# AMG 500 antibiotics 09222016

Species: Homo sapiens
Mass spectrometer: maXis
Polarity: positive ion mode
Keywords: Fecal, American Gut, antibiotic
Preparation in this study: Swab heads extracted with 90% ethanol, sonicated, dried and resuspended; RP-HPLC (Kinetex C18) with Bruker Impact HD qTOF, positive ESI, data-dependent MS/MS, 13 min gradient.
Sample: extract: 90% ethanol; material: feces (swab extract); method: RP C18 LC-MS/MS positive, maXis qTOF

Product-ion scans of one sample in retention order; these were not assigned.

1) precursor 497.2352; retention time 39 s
       m/z     height
=====================
  156.0924          8
  209.1560          8
  212.9954          9
  221.0944          7
  236.1837          9
  279.1330          8
  381.2951          9
  409.1188          8
  437.1309          8
  437.2349         34
  439.2035          8
  494.2549         10
  495.2426        155
  497.2354        999

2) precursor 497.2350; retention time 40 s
       m/z     height
=====================
  158.8185         10
  208.1388         12
  218.0516         11
  233.1236          9
  237.1166         12
  250.8519         11
  343.1434         14
  358.1613         11
  362.1596         11
  437.1881         10
  437.2340         47
  494.4650         12
  495.2415        160
  497.2353        999

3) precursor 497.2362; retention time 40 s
       m/z     height
=====================
  283.1340          5
  323.1016          5
  437.2323         25
  438.2522          6
  494.2485          6
  495.2384        164
  497.2349        999

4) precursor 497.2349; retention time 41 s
       m/z     height
=====================
  133.1032          7
  196.0955          8
  203.0092          5
  209.1189          6
  309.1572          5
  387.7056          5
  437.2368         36
  438.2352          8
  453.1960          6
  495.2406        191
  497.2350        999

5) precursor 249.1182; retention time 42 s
       m/z     height
=====================
  101.9794         64
  130.0847         54
  135.1201         78
  148.0588         61
  163.0266         64
  177.1026         69
  181.0410         64
  185.0883         64
  185.9292         67
  188.0701         62
  207.0575        102
  225.0661         78
  231.1518        121
  249.1154        999

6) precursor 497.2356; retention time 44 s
       m/z     height
=====================
   93.0696         24
  150.9865         26
  206.0826         21
  208.0805         21
  208.9800         19
  212.1283         44
  214.1545         20
  246.1385         26
  343.1194         20
  437.2328         85
  438.2381         34
  495.2400        475
  495.3021         19
  497.2370        999

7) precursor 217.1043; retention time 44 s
       m/z     height
=====================
   83.0445         77
   84.0797         84
   87.0466        186
  121.0272        105
  144.0819        261
  148.1920         87
  170.1154        176
  172.0676        107
  174.9150         84
  181.1240         97
  198.9742        100
  199.0886        118
  208.0038         77
  217.1057        999

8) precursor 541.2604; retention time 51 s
       m/z     height
=====================
  146.0166         14
  162.1011         14
  186.0737         14
  286.7824         14
  379.1453         14
  478.1708         15
  481.2655         68
  482.2571         31
  507.5026         34
  509.4039         15
  538.2357         24
  539.0472         24
  539.2662        415
  541.2605        999

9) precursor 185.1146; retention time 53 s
       m/z     height
=====================
   85.9385         77
   90.9471         72
  100.0776         81
  136.9520        112
  139.9885         92
  146.9624        119
  149.0951        122
  153.9528         67
  160.9639        108
  161.9698         99
  174.0090         83
  178.9757         88
  181.9524        122
  185.1153        999

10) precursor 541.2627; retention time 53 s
       m/z     height
=====================
  174.0934         15
  234.0760         15
  268.9195         15
  271.1194         15
  310.1813         15
  391.0691         18
  478.7757         21
  481.2646        145
  482.2630         30
  485.7427         19
  498.4799         18
  538.7011         15
  539.2652        564
  541.2622        999

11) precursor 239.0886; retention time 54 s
       m/z     height
=====================
   87.0436         68
  100.0731         69
  107.0516         66
  108.9611         64
  128.9984        111
  144.0430         86
  147.0084         66
  170.0197         64
  174.9872         66
  180.0835         81
  216.0319        999
  224.0901         86
  229.0681         66
  239.0911        779

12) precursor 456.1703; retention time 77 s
       m/z     height
=====================
   81.0470         83
  110.0710        359
  122.0728        241
  123.0793        777
  124.0873        435
  144.0486        460
  161.0834         73
  253.1095        145
  265.1169        152
  282.1115        145
  283.1200        999
  284.1258        186
  285.1235        170
  456.1727        210
